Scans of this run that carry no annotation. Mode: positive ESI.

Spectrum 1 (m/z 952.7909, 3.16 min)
309.2083 4
323.2223 3
607.4953 6
608.4977 6
667.5154 44
668.5184 100
892.7660 10
952.7842 51

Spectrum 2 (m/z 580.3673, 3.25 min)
88.1115 21
119.0825 19
184.0697 23
219.1750 100
520.3143 29
536.1805 25
539.2167 43
544.4756 22
562.4939 51
580.3593 39

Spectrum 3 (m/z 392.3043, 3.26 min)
71.0880 3
149.0232 100
150.0261 57
167.0337 12
168.0372 7
279.1596 4
280.1638 8

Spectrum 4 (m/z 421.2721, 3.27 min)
85.1026 5
113.0009 20
169.0260 88
310.2284 6
314.0031 7
325.0316 7
326.0296 5
339.2048 5
403.3636 4
421.2699 100

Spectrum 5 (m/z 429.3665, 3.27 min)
59.0637 53
59.0903 3
88.1107 12
89.1118 2
102.1270 8
411.3225 4
429.3705 100

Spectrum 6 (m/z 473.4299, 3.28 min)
59.0630 8
88.0773 3
88.1134 71
102.1292 16
103.1296 5
413.1378 3
413.2657 100
414.2600 3
414.2796 3
473.4353 92

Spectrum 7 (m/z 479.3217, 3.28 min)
59.0626 3
88.1132 100
89.1162 25
479.3261 10

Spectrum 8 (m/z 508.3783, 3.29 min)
88.1136 65
102.1258 2
118.1195 3
508.3750 100

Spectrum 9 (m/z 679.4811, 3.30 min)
100.1140 4
184.0752 16
185.0766 4
335.1282 4
617.1835 2
619.2103 2
619.4490 2
643.4355 1
662.4503 2
679.4729 100

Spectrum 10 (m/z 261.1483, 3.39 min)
98.9758 100
99.9831 26
139.9980 39
141.0034 21
159.0331 26
160.0358 36
201.0598 16
201.0786 13
220.1034 13
261.1513 14

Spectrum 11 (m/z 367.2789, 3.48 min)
84.0821 2
88.1135 8
89.1173 2
266.1527 3
279.0968 4
280.0975 14
280.1661 2
280.2021 4
349.3264 3
367.2827 100

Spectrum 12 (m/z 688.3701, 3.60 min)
149.0228 7
285.1696 8
391.2837 17
431.2291 23
503.3051 8
511.2484 7
549.2660 13
551.2837 42
671.3410 59
688.3679 100

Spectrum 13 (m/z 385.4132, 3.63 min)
88.1133 100
367.3383 4
368.3569 5
385.4147 29

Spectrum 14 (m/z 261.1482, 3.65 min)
98.9776 100
99.9779 35
140.0018 33
159.0033 30
159.0394 15
160.0399 15
200.0577 17
202.1046 17
219.1261 13
226.1890 13

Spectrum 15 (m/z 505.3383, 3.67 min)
59.0627 11
115.0862 3
133.0649 4
149.0206 4
338.2267 2
429.3649 7
447.3737 10
487.4258 3
488.2893 3
505.3347 100

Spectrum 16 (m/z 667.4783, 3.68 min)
88.1129 6
277.1679 3
413.2662 4
484.4106 18
607.4224 4
608.3929 22
608.4171 8
649.1907 3
650.3708 1
667.4739 100

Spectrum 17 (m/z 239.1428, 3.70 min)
85.0412 5
105.0353 16
127.0494 13
155.0475 13
163.0761 18
170.0813 12
197.0940 23
197.1378 5
222.1536 9
239.1403 100

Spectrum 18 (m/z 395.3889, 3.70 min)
111.1199 5
125.1313 6
127.0885 6
151.0346 4
152.0260 8
193.1838 10
308.1805 11
312.1227 7
377.3719 18
395.3874 100

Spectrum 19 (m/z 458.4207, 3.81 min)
88.1127 100
173.0404 4
286.1696 6
397.2973 4
398.2953 35
441.3066 6
458.4208 83

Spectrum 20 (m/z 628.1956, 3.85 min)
223.0640 25
266.9988 18
281.0517 18
341.0175 18
355.0694 81
371.1010 100
429.0883 17
445.1172 30
593.1605 8
628.1945 79

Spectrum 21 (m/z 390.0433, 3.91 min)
129.0573 44
130.0608 25
131.0590 12
349.0028 16
349.0622 45
355.0659 11
355.3169 12
372.3227 39
373.1750 18
373.3211 100

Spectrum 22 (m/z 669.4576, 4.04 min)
219.1738 100
279.0952 7
413.2667 6
540.3071 4
596.3677 40

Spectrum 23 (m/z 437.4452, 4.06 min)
88.1125 69
149.0217 75
150.0262 36
167.0324 16
279.1591 12
350.3324 14
391.2677 15
392.2849 100
396.2957 9
437.4397 56

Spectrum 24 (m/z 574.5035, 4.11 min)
401.4148 7
419.4272 38
437.4350 92
465.4301 46
521.4517 22
539.4411 7
539.4650 24
539.4874 7
557.4709 100
574.4954 51

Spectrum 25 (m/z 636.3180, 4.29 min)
589.2783 9
619.2969 100
636.3210 16

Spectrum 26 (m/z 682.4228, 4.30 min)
119.0853 24
133.0650 17
237.1654 20
307.1173 10
411.1793 18
441.1862 18
531.2730 36
545.2557 11
665.3517 100
682.4228 71

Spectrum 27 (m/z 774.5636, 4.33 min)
184.0725 13
756.5510 41
774.5560 100

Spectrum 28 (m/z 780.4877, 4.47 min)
512.4419 8
615.3886 3
636.4379 16
695.5088 64
762.4962 3
780.4879 100

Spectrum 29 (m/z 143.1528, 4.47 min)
59.0635 14
60.0455 3
84.0822 10
101.0325 1
101.1089 23
102.0945 7
143.1549 100

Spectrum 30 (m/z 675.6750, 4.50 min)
184.0728 70
185.0748 24
186.0779 9
303.3043 7
321.3139 11
338.3420 100
657.5312 4
673.3679 4
675.6761 53

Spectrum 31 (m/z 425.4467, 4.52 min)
88.0753 4
88.1132 100
102.1296 22
212.0766 6
239.1489 14
240.1641 13
255.1348 5
355.2308 4
425.4484 46

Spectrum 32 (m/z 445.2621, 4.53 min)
164.9865 7
174.1535 7
179.0031 16
247.0638 7
261.0808 6
312.3012 5
316.1832 8
427.2509 100
427.3620 6
428.3542 19

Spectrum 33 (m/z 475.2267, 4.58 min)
147.0195 7
148.0231 3
335.1743 3
361.0959 3
362.0986 4
363.1023 7
417.1595 8
418.1628 29
419.1653 100
475.2281 73

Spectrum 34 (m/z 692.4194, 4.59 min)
71.0599 1
88.1144 7
104.1023 1
184.0715 2
342.9613 1
577.5215 2
605.3203 10
605.3618 1
632.1634 3
692.4177 100

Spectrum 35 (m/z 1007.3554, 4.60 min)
479.0789 3
895.2328 31
951.2938 23
1007.3578 100

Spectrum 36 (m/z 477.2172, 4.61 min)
215.1424 9
223.0521 14
243.1740 5
271.2061 16
279.1143 25
305.0344 13
335.1761 51
361.0955 35
417.1598 100
477.2166 8

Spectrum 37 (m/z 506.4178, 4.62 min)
88.1133 61
116.1430 6
377.0792 8
377.0992 4
433.1461 15
446.3729 5
489.1986 4
489.2236 12
489.3030 20
506.4167 100

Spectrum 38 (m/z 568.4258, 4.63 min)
133.0995 4
171.1197 2
338.2646 3
476.3716 10
511.1965 4
512.1800 6
512.2010 3
550.3928 2
550.4367 2
568.4308 100

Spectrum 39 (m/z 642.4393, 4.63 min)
512.1884 7
513.1981 11
568.2573 5
569.2593 14
625.3205 100

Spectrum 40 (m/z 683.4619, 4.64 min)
510.1864 11
511.1898 14
566.2487 6
567.2527 17
621.3080 4
622.3131 18
623.3158 100
624.4342 5

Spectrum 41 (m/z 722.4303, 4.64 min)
102.1287 52
509.1848 5
565.2439 4
621.3094 65
722.4250 100

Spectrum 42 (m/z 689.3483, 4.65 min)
69.0468 12
184.0739 2
591.4871 1
621.3058 3
628.3176 2
628.3483 1
629.3252 21
647.3234 2
648.3110 1
689.3461 100

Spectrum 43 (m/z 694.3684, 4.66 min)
74.0979 75
184.0730 11
453.1221 4
509.1853 11
565.2508 7
579.5322 100
621.3106 99

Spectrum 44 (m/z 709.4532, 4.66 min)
88.1132 100
89.1163 24
621.3096 4
707.1552 5

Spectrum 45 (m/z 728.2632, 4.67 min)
627.3141 6
643.2889 100
646.3013 5
684.2881 28
687.2352 8
728.2686 86

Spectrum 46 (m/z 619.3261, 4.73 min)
104.1038 15
184.0764 16
209.0357 21
265.0998 41
318.8218 21
321.1701 27
337.1563 100
478.4582 25
542.3118 20
602.3401 29

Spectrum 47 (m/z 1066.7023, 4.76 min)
165.0914 14
428.3655 1
429.3734 25
445.3937 1
446.4006 3
1049.6758 27
1066.7026 100

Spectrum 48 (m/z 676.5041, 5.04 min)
125.0001 6
184.0727 100
185.0761 43
658.5349 10
674.3848 4

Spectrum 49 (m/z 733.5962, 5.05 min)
184.0734 27
675.5432 100
733.5949 18

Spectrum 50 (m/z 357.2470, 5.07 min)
86.0949 4
102.1253 4
162.9453 20
256.1656 5
264.2710 7
270.1760 7
339.3077 5
340.3354 7
348.2452 28
357.2484 100

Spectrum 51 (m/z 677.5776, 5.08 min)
184.0742 100
185.0772 36
186.0787 16
659.5443 4

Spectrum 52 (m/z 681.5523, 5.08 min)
184.0730 3
468.4744 2
492.4785 2
498.4863 15
509.1918 3
565.2463 2
621.3124 10
622.4767 30
639.3124 2
681.5502 100

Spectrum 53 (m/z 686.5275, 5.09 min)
184.0723 30
474.4657 4
497.4067 5
514.4579 20
638.4506 33
645.3015 7
675.5455 100
686.5352 28

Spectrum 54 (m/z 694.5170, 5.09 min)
448.7797 2
474.4572 4
492.4736 5
579.5374 63
624.3954 3
664.9761 6
692.3162 4
694.5201 100

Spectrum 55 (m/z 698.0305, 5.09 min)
514.4606 74
515.4636 20
638.1652 5
638.4523 100
639.4551 28
698.0297 19

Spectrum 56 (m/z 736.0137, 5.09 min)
618.1809 31
638.4437 70
675.9624 21
676.4757 59
677.5302 21
678.5121 54
697.5181 84
698.5319 41
706.0108 41
736.0183 100

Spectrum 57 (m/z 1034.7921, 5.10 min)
413.2592 12
413.2739 23
414.2726 24
643.2834 26
644.2968 29
644.3216 20
697.5278 100
698.5207 14
700.4879 26
1034.7874 60

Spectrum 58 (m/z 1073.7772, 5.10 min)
640.3436 27
697.5464 100
1012.4441 9
1042.8047 17
1043.8896 35
1073.7792 97

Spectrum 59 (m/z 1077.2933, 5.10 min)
638.4568 24
697.5070 33
697.5367 60
700.5066 22
856.6036 12
989.4502 26
1033.3688 47
1036.3734 100
1047.4359 13
1077.3009 61

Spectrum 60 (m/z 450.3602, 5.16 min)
59.0627 100
60.0664 14
60.0839 14
85.1029 4
127.1490 6
149.0230 20
289.1910 3
391.2820 25
433.1644 3
433.3304 56

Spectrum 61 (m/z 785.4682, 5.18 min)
184.0711 16
666.4438 23
700.4835 61
701.5725 21
723.5341 59
725.5421 46
725.5619 24
726.4838 17
767.5690 11
785.4791 100

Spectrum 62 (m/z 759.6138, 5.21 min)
184.0728 24
701.5574 100
759.6105 17

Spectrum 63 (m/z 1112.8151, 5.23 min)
540.4839 3
664.4630 9
665.4672 3
723.5394 65
724.5446 25
725.5483 7
800.5151 3
1081.7947 24
1082.3002 4
1112.8066 100

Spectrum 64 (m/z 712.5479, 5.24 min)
184.0735 25
540.4762 18
653.4769 7
664.4685 25
701.5567 100
702.5610 7
712.5376 63

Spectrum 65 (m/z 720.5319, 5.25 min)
100.1139 1
184.0726 6
185.0763 1
500.4852 5
518.4929 6
558.5008 1
621.3439 19
636.4201 1
690.9983 5
720.5290 100

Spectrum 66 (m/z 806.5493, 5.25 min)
184.0732 19
541.4722 2
550.3499 3
660.4631 3
661.4655 42
665.4640 4
724.5450 12
748.5494 5
760.5314 2
806.5526 100

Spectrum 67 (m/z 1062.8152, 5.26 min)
184.0740 16
664.4603 23
664.4821 5
699.5323 5
700.5471 8
701.5624 90
723.5389 83
724.5404 27
823.4802 4
1062.8031 100

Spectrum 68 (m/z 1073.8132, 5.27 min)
540.4734 5
664.4605 10
664.4853 5
723.5403 100
724.5482 5
1073.8080 77

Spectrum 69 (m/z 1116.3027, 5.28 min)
540.4833 13
664.4747 11
723.5388 100
724.5439 33
726.5040 44
726.5679 6
727.4937 6
776.4971 11
1095.6875 11
1116.3079 76

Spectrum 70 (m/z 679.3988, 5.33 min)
59.0634 4
184.0726 14
185.0766 5
186.0775 2
621.3466 4
677.3928 1
679.3956 100

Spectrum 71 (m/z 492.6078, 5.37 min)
100.1128 4
102.1285 100
363.1742 5
419.2343 4
475.2980 10

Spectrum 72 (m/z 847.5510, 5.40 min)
219.1752 8
552.3370 12
711.5333 4
718.4142 3
770.5090 18
787.5229 34
788.5211 3
789.5588 4
830.5357 22
847.5635 100

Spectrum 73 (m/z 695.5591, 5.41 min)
482.4866 2
506.5073 1
512.4997 10
580.5366 11
594.4904 1
636.4950 21
695.5649 100

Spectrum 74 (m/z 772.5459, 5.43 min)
184.0731 10
496.3340 1
529.4869 1
653.4570 1
653.4768 2
711.5453 1
712.5434 17
720.5272 1
749.5468 1
772.5462 100

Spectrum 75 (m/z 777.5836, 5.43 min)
146.9809 5
184.0725 22
572.4738 6
593.4572 15
594.4562 94
689.5603 5
690.5615 26
717.4512 5
718.4470 100

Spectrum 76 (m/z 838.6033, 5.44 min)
184.0723 10
753.5204 11
755.5386 5
780.5498 100
838.6010 36

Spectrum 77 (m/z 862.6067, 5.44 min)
184.0724 9
775.5638 4
777.5223 7
804.5529 100
862.6069 27

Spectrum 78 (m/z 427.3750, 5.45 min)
88.1142 10
121.1040 11
139.1138 16
185.1158 95
203.1320 4
297.2477 9
315.2634 14
343.1938 26
410.4033 8
427.3778 100

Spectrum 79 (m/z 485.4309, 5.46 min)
59.0619 35
402.2297 6
467.3446 8
467.4529 5
485.4334 100

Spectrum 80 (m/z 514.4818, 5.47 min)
88.1135 60
100.1154 3
328.2028 2
413.2668 12
479.4466 4
497.4014 9
514.4855 100

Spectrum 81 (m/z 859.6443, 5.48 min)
184.0767 4
301.1541 3
413.2672 100
469.3203 16
469.3658 13
718.4432 4
752.5005 4
777.5259 21
801.5629 3
828.4863 4

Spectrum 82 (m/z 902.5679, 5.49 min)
339.2879 5
625.5176 100
885.5460 17
902.5588 35

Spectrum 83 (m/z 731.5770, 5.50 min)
124.9996 5
184.0726 100
185.0759 37
729.2048 7

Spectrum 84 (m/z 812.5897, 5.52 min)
184.0734 12
627.5350 4
752.5193 7
754.5359 100

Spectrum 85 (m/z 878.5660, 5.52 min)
184.0718 4
601.5181 100
861.5512 16
878.5682 85

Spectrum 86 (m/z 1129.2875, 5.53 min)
730.5347 10
741.5544 12
742.5449 12
752.5278 67
753.5054 12
753.5244 18
753.5525 29
776.5183 57
802.5308 11
1129.2910 100

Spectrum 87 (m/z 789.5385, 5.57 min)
184.0729 15
702.5505 3
730.5352 8
731.5367 100
780.5607 5
781.5609 5

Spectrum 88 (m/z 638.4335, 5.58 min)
88.1136 27
271.2090 2
279.1145 1
335.1780 2
453.1187 3
509.1848 11
565.2462 7
621.3102 45
638.4342 100

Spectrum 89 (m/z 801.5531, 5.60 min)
203.1421 11
219.1730 100
219.7926 5
220.0282 6
220.1433 7
672.3991 4
728.4616 15
784.5215 45
798.9883 4
801.5481 55

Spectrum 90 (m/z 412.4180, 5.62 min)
88.1130 1
100.1131 1
212.2352 21
227.1997 15
230.2461 7
325.1859 1
325.2788 1
395.2493 1
395.4000 1
412.4136 100

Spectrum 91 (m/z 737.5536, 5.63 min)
184.0754 1
554.4885 11
596.4787 1
678.4832 21
737.5504 100

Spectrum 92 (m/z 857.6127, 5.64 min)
184.0726 11
756.5510 100

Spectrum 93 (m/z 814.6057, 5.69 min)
184.0728 12
631.4675 7
755.4601 8
756.5534 100

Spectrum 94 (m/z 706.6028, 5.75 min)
184.0735 100
185.0767 47
186.0782 38
187.0811 6
688.5723 6
704.3304 3

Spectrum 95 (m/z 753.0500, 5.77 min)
184.0723 47
542.4893 14
619.4670 19
666.4828 30
703.5764 82
704.5615 3
704.5873 4
725.5549 100
743.4597 13
753.0538 24

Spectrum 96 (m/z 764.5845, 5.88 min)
184.0732 33
623.5015 11
706.5374 100

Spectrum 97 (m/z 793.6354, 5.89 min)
184.0736 27
706.5332 100
734.4939 3
745.4795 3
757.5529 5
779.5276 5
782.5670 32
783.5792 5

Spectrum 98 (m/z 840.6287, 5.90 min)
184.0732 13
782.5677 100

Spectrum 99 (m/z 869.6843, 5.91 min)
184.0728 10
782.5667 100

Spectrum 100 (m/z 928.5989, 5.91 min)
651.5310 100
911.5655 15
928.5889 33

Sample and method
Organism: Homo sapiens
Study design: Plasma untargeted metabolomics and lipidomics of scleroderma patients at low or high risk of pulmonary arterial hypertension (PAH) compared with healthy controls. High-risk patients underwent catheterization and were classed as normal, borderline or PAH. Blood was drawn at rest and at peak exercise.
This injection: material: plasma; treatment: peak exercise; method: reversed-phase LC-MS, positive mode, QTOF; clinical group: healthy control
Study: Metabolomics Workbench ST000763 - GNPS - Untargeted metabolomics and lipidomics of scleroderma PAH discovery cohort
